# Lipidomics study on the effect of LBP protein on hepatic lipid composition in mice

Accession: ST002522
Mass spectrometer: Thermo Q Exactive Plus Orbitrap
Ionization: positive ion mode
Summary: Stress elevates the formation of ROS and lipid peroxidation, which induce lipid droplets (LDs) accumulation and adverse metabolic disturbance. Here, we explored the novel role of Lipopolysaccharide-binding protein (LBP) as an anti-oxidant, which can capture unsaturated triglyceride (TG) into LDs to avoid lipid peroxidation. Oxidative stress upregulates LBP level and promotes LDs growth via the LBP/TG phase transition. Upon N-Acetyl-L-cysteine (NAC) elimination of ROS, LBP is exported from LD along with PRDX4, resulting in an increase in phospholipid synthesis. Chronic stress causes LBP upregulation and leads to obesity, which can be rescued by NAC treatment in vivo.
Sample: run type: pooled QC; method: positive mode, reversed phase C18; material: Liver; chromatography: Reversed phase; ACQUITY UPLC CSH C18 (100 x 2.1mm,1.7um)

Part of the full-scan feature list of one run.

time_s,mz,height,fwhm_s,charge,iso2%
636,855.6631,4.6e6,8,1,-
636,384.0203,3.0e6,5,2,-
636,568.5683,3.0e6,8,1,-
636,384.2712,2.7e6,5,-,-
636,1542.1473,1.7e6,7,-,-
636,384.2863,1.1e6,4,-,-
637,862.6362,7.3e6,7,1,20
637,1512.1063,6.0e6,7,1,49
637,736.5799,9.1e5,12,-,-
638,1558.0819,3.6e6,9,1,-
638,806.5100,1.3e6,10,1,-
638,764.5247,9.0e5,20,-,-
639,617.5172,9.8e6,5,1,-
639,822.6392,9.4e6,7,1,-
639,662.5746,5.9e6,4,-,-
639,337.2748,5.6e6,5,1,-
639,684.5591,4.1e6,5,-,-
639,773.5903,2.4e6,6,-,-
639,267.1963,7.0e5,64,-,-
640,858.6011,1.1e7,4,1,19
640,655.4728,7.6e6,3,-,-
640,1604.1649,3.5e6,4,1,48
640,809.5905,3.4e6,7,-,-
640,209.1514,1.9e6,6,-,-
640,209.1574,1.2e6,6,-,-
640,833.5887,1.2e6,7,-,-
641,1580.1661,6.9e6,8,1,55
641,771.6412,3.5e6,7,1,-
641,1602.1467,1.8e6,4,-,-
641,612.1854,9.0e5,32,-,-
641,355.2852,8.1e5,50,-,-
641,279.1598,5.6e5,4,-,-
642,1648.2273,5.8e6,4,1,53
642,850.5757,4.6e6,6,1,-
642,1482.9085,3.4e6,5,1,29
642,824.1098,1.5e6,5,-,-
642,1623.2161,1.2e6,7,-,-
642,208.6475,6.4e5,4,-,-
643,203.1576,1.1e7,7,2,-
643,203.4021,8.6e6,7,-,-
643,203.4082,5.8e6,7,-,-
643,1598.2171,2.1e6,7,1,40
643,1572.1964,1.2e6,7,1,-
643,229.1443,6.7e5,39,-,-
643,311.2589,4.6e5,5,-,-
644,1578.1489,2.7e6,7,-,-
644,1586.2145,2.6e6,7,1,-
644,813.0375,1.9e6,9,-,-
646,1456.8937,8.3e6,7,1,32
646,710.5749,4.6e6,7,1,-
646,1473.9183,2.5e6,5,1,-
646,594.5843,7.3e5,4,-,-
646,1637.2339,7.3e5,8,-,-
646,646.5450,5.7e5,7,-,-
647,603.5376,5.6e6,7,1,-
647,1520.1072,2.8e6,6,1,-
647,1518.1539,2.5e6,4,1,-
647,1478.8752,1.8e6,9,1,54
647,301.5496,1.6e6,6,-,-
647,1530.1495,1.5e6,3,1,-
647,1564.1700,1.1e6,5,1,-
648,806.5729,1.2e7,8,1,-
648,1510.0854,3.4e6,6,1,103
648,1496.1097,2.5e6,5,1,-
648,845.6767,2.3e6,6,1,-
648,1568.1696,2.0e6,5,1,-
648,327.2541,1.3e6,332,-,-
648,782.5105,9.6e5,7,-,-
648,1544.1710,9.4e5,6,-,-
648,832.6629,7.6e5,5,-,-
648,206.4026,5.4e5,5,-,-
649,540.5373,5.5e6,6,1,-
649,850.6337,1.7e6,7,1,-
649,798.5444,1.3e6,7,-,-
649,892.3023,1.2e6,4,-,-
649,206.1514,1.2e6,5,-,-
649,206.1574,8.1e5,6,-,-
649,452.4846,5.9e5,5,-,-
649,200.1521,5.7e5,5,-,-
650,846.6012,7.6e6,6,1,12
650,742.5755,3.8e6,6,1,-
650,797.6588,2.4e6,6,1,-
650,562.5189,9.1e5,5,-,-
650,828.5534,7.8e5,6,-,-
650,789.5250,7.7e5,5,-,-
650,293.2120,6.3e5,44,-,-
651,822.6011,4.2e6,6,1,-
651,613.4834,4.0e6,6,1,-
651,788.5221,9.4e5,9,-,-
653,768.5916,9.3e6,6,1,-
653,791.5408,1.2e6,10,-,-
653,833.5892,1.1e6,20,-,-
653,245.1393,4.0e5,27,-,-
654,313.2747,1.1e7,6,1,-
654,641.5177,7.7e6,6,1,29
654,1073.3136,3.8e6,6,1,51
654,672.5587,9.3e5,6,1,-
654,1305.0117,9.0e5,3,1,-
654,655.4732,8.8e5,10,-,-
654,742.6366,7.6e5,4,-,-
654,756.5549,7.5e5,10,-,-
654,623.5064,5.6e5,7,-,-
654,1253.8110,5.4e5,4,-,-
654,1237.8187,5.0e5,4,-,-
654,632.5298,4.7e5,6,-,-
654,300.1455,4.5e5,30,-,-
654,587.4726,4.1e5,20,1,-
654,639.4991,6.3e6,10,1,-
654,1072.3126,3.2e6,6,-,-
654,385.2749,1.9e6,7,1,-
654,311.2378,1.2e6,7,-,-
654,731.4861,7.1e5,6,1,-
654,508.5835,6.7e5,6,-,-
654,599.5064,3.7e5,10,-,-
656,790.5369,2.2e6,10,-,-
656,844.6208,5.7e5,7,-,-
657,339.2905,4.9e6,7,1,-
657,822.6401,3.7e6,7,1,-
657,804.5538,3.4e6,6,1,-
657,818.6059,3.3e6,7,1,-
657,667.5327,2.6e6,7,1,12
657,596.5274,1.4e6,6,-,-
657,711.5739,1.4e6,6,-,-
657,601.4828,1.2e6,7,-,-
657,800.5592,1.2e6,8,1,-
657,826.5349,8.0e5,5,-,-
657,584.5634,7.6e5,6,-,-
657,716.5301,7.2e5,7,-,-
657,750.5610,6.6e5,14,-,-
657,740.5250,6.2e5,10,-,-
657,1331.0226,4.0e5,5,-,-
658,705.4884,8.0e6,7,1,18
658,778.5758,6.9e6,16,1,-
658,754.5770,3.7e6,6,1,-
658,770.6076,1.6e6,6,1,-
658,874.7891,1.5e6,5,-,-
658,710.5744,1.4e6,7,-,-
658,715.5296,8.6e5,6,-,-
658,852.8023,6.6e5,6,-,-
659,552.5370,1.2e6,6,1,-
659,574.5190,8.6e5,6,-,-
659,534.5262,8.1e5,6,-,-
659,279.0943,4.2e5,32,-,-
661,766.6142,6.6e6,6,1,11
661,816.5542,4.5e6,7,1,16
661,888.6506,3.0e6,7,1,20
661,780.5914,2.2e6,7,1,-
661,200.1515,1.2e6,6,-,-
661,838.5370,8.8e5,6,1,-
661,838.5806,8.1e5,5,1,41
661,200.4024,6.4e5,6,-,-
661,910.6326,5.4e5,6,-,-
661,1595.1886,4.5e5,6,-,-
662,627.4989,1.5e6,10,1,-
662,540.5376,1.0e6,6,1,-
662,200.1574,8.2e5,7,-,-
662,1586.1149,7.4e5,5,1,77
662,890.5884,4.6e5,7,-,-
662,200.4081,3.9e5,6,-,-
663,860.6174,9.3e6,7,1,-
663,884.6172,7.7e6,7,1,20
663,804.6293,2.6e6,6,1,-
663,622.5438,2.6e6,9,1,12
663,876.5910,8.8e5,5,1,-
663,1632.1963,7.8e5,5,-,-
663,900.5904,7.5e5,6,-,-
663,209.6554,7.4e5,7,-,-
663,215.6552,6.6e5,5,-,-
663,1570.1859,6.1e5,5,1,-
663,452.4841,5.6e5,6,-,-
663,1634.2060,4.8e5,5,-,-
663,215.6618,4.3e5,5,-,-
663,643.4730,4.2e5,6,1,-
663,209.9062,3.9e5,5,-,-
663,1593.1703,3.9e5,5,-,-
663,215.9063,3.8e5,5,-,-
664,1540.1361,2.2e6,6,1,52
664,763.6069,2.1e6,6,-,-
664,814.5368,1.7e6,7,1,-
664,1562.1184,1.3e6,5,1,-
664,629.5538,9.4e5,6,-,-
664,808.5281,7.1e5,5,-,-
664,871.6944,7.0e5,5,-,-
664,848.6567,6.9e5,6,1,-
664,1583.1863,4.0e5,9,-,-
664,1585.1042,4.0e5,5,-,-
664,902.5910,3.9e5,6,-,-
665,826.6359,4.0e6,9,1,15
665,842.6757,1.8e6,13,1,20
665,850.5753,1.0e6,6,-,-
665,203.1516,6.6e5,6,-,-
667,732.5575,3.2e6,9,1,-
667,712.2397,1.4e6,6,1,45
667,1522.1229,8.7e5,5,-,-
667,715.5308,7.0e5,6,-,-
667,799.6441,5.6e5,8,-,-
667,550.6311,4.6e5,10,-,-
667,1552.1304,4.3e5,11,1,-
668,774.5440,1.0e7,6,1,16
668,702.5461,5.3e6,7,1,-
668,1504.1144,1.5e6,6,1,-
668,724.5283,1.1e6,7,1,-
668,669.1825,1.0e6,6,1,-
668,760.6440,8.6e5,5,-,-
668,611.5440,5.3e5,6,-,-
668,868.6897,5.3e5,9,1,-
668,488.3966,5.2e5,9,-,-
668,820.5281,4.6e5,5,-,-
669,778.5775,7.9e6,7,1,-
669,804.5543,5.4e6,7,1,-
669,796.5263,1.6e6,7,1,-
669,716.5982,1.2e6,7,1,-
669,1534.1240,1.2e6,5,1,58
669,826.5370,7.9e5,6,-,-
669,1556.1076,6.1e5,5,1,59
669,866.6548,5.9e5,11,-,-
669,853.6811,5.4e5,6,-,-
669,845.6148,4.4e5,11,-,-
669,296.2312,4.2e5,26,-,-
669,365.1067,4.0e5,12,-,-
669,502.2947,3.7e5,6,-,-
670,301.2172,2.5e6,6,-,-
670,794.6066,1.8e6,7,1,-
670,584.5637,1.4e6,6,1,-
670,1178.7658,3.7e5,9,-,-
673,707.5058,1.3e6,5,1,22
673,714.6079,1.1e6,6,1,-
673,804.6274,9.9e5,7,-,-
673,729.5657,7.5e5,7,-,-
673,781.5575,5.1e5,26,-,-
674,691.5301,6.5e6,6,1,13
674,800.5593,3.2e6,7,1,19
674,852.5733,1.7e6,5,1,-
674,523.5105,6.9e5,5,-,-
674,281.2485,5.0e5,33,-,-
674,669.5496,4.3e5,5,-,-
674,314.2694,3.8e5,25,-,-
675,1401.0925,1.5e6,4,1,31
675,850.6329,1.2e6,7,1,-
676,313.2747,6.2e6,8,1,-
676,655.4733,5.2e6,6,1,15
676,617.5166,4.7e6,6,1,-
676,1550.2131,2.7e6,6,1,47
676,742.6155,2.4e6,6,1,-
676,1427.1092,1.7e6,7,1,-
676,848.6158,1.4e6,6,1,-
676,287.2377,7.2e5,8,-,-
676,1572.1960,5.6e5,5,-,-
676,253.2170,3.9e5,26,-,-
678,1470.9090,2.4e6,6,1,28
678,681.4877,2.2e6,8,1,-
678,704.5633,1.4e6,9,1,-
678,361.2747,1.4e6,7,-,-
678,1209.7381,1.2e6,11,1,-
678,1492.8927,8.9e5,6,1,-
678,256.2643,4.1e5,12,-,-
678,589.4825,4.5e6,7,1,-
678,643.5330,3.3e6,6,1,-
678,1187.7533,2.8e6,9,1,34
678,599.5053,2.1e6,9,1,-
678,1573.2736,1.4e6,6,1,-
680,754.5784,7.3e6,5,1,-
680,826.5747,6.5e6,10,1,23
680,1204.7830,4.9e6,8,1,24
680,584.5270,4.8e6,7,1,-
680,789.6907,4.2e6,7,-,-
680,1547.2551,3.7e6,5,1,64
680,788.2063,1.5e6,7,-,-
680,1453.1257,1.4e6,8,1,-
680,800.1098,1.2e6,5,-,-
680,832.6537,1.0e6,8,-,-
680,1204.4085,1.0e6,5,2,-
680,846.6725,8.5e5,9,1,-
680,887.6362,6.7e5,8,-,-
680,549.4892,6.3e5,8,-,-
680,1569.2192,5.8e5,6,-,-
680,1543.1909,5.7e5,5,-,-
680,202.9030,5.0e5,8,-,-
680,235.2065,4.7e5,13,-,-
681,864.6501,1.2e7,8,1,17
681,789.5358,4.4e6,7,-,-
681,789.5533,2.7e6,8,-,-
681,1598.2104,2.4e6,7,1,58
681,1602.2470,2.1e6,7,1,-
681,780.5947,1.8e6,5,-,-
681,789.7329,1.8e6,5,-,-
681,811.1024,1.6e6,7,-,-
681,789.5114,1.4e6,7,-,-
681,202.6471,8.4e5,12,-,-
681,202.6527,6.7e5,12,-,-
682,820.5872,1.1e7,7,1,14
682,728.5615,6.6e6,6,1,19
682,1626.2455,3.8e6,4,1,55
682,301.5442,2.2e6,10,-,-
682,1584.1984,2.2e6,4,1,-
682,878.5908,1.4e6,16,1,-
682,1608.1971,1.4e6,4,1,-
682,822.6367,1.2e6,9,-,-
682,209.9064,7.5e5,6,-,-
682,518.4070,7.2e5,68,-,-
682,209.9118,6.7e5,6,-,-
682,1606.1830,6.4e5,5,-,-
682,202.8984,4.9e5,12,-,-
683,818.5684,2.8e6,6,-,-
683,311.2590,2.0e6,12,1,-
683,209.6552,1.3e6,6,-,-
683,842.5683,9.8e5,6,-,-
683,209.6613,8.8e5,7,-,-
683,1558.1823,5.6e5,10,-,-
684,691.5294,4.3e6,7,1,-
684,780.6290,1.4e6,6,-,-
684,1403.1100,1.4e6,5,1,-
684,734.6079,1.2e6,7,-,-
684,202.9145,7.3e5,5,-,-
684,886.6343,7.2e5,10,-,-
684,202.9203,6.4e5,5,-,-
685,770.5726,8.8e6,6,1,-
685,807.5749,2.8e6,5,-,-
685,835.6070,2.6e6,6,-,-
685,780.5547,2.3e6,5,1,-
685,792.5559,1.7e6,7,1,-
685,804.5543,1.7e6,5,-,-
685,764.5270,1.0e6,4,-,-
685,844.6467,9.7e5,5,1,-
685,735.5764,7.3e5,4,-,-
685,845.6131,6.2e5,8,-,-
687,852.5919,1.4e6,5,1,-
687,798.6395,1.0e6,10,1,-
687,570.5301,9.2e5,7,1,-
688,823.6076,1.5e6,6,-,-
688,904.6026,9.8e5,14,-,-
688,466.5002,5.9e5,5,-,-
689,890.6667,1.1e6,6,1,-
690,285.2223,5.3e6,6,1,-
690,824.6552,2.1e6,7,1,-
690,672.5599,1.2e6,5,1,-
690,677.5141,7.6e5,5,1,-
690,274.2750,5.5e5,57,-,-
691,846.6402,4.9e6,6,1,-
691,683.4865,2.4e6,7,1,-
691,677.4694,1.2e6,5,1,-
691,863.6353,9.6e5,14,-,-
691,828.6525,6.6e5,12,-,-
691,300.1456,6.4e5,18,-,-
691,766.5783,5.6e5,6,-,-
691,267.2117,5.5e5,5,-,-
691,680.4827,5.2e5,26,-,-
691,628.5533,4.6e5,27,-,-
691,1269.9811,3.8e5,5,-,-
691,735.4479,3.8e5,5,-,-
692,841.6543,8.7e6,7,1,7
692,593.5166,5.9e6,7,1,9
692,730.5777,4.4e6,7,1,-
692,538.5217,3.6e6,6,1,-
692,263.2379,1.9e6,9,1,-
692,752.5614,9.7e5,7,-,-
692,245.2273,9.2e5,6,-,-
692,868.6218,5.4e5,8,-,-
692,878.8195,4.6e5,5,-,-
692,706.4865,4.5e5,4,-,-
694,778.5772,3.3e6,7,1,18
694,282.2801,1.1e6,112,-,-
694,1230.7956,8.0e5,8,-,-
694,502.4117,5.6e5,12,-,-
694,800.5588,4.5e5,6,-,-
694,855.6765,4.4e5,7,-,-
694,661.4918,3.9e5,11,-,-
695,1234.0222,4.9e6,5,1,37
695,203.6554,2.5e6,7,-,-
695,203.6615,1.5e6,7,-,-
695,203.9062,1.2e6,7,-,-
695,742.5393,7.6e5,7,-,-
695,203.9122,7.4e5,8,-,-
695,850.6694,5.3e5,6,-,-
696,588.5348,9.2e6,6,1,6
696,548.5421,8.9e6,7,1,8
696,720.5569,4.5e6,6,1,13
696,1207.0591,1.8e6,5,1,-
696,876.6492,5.2e5,5,-,-
696,914.5596,4.5e5,7,-,-
696,730.6118,3.9e5,11,-,-
697,664.5903,1.1e7,7,1,12
697,776.6192,2.1e6,8,1,-
697,520.5105,9.0e5,5,-,-
697,703.4852,7.2e5,6,1,-
697,314.2694,4.8e5,58,-,-
697,1561.2038,4.7e5,6,-,-
698,1260.0387,8.8e6,6,1,44
698,754.5784,2.2e6,7,1,-
698,709.5016,2.1e6,6,-,-
698,279.0944,6.1e5,58,-,-
698,826.6331,5.3e5,6,-,-
698,720.6531,5.1e5,6,-,-
700,858.5246,4.5e5,6,-,-
701,768.5551,8.8e6,10,1,-
701,712.5908,4.8e6,8,1,-
701,822.6044,3.0e6,9,1,-
701,605.5534,7.7e5,8,1,-
701,1493.1396,7.2e5,5,-,-
701,874.6713,6.2e5,6,-,-
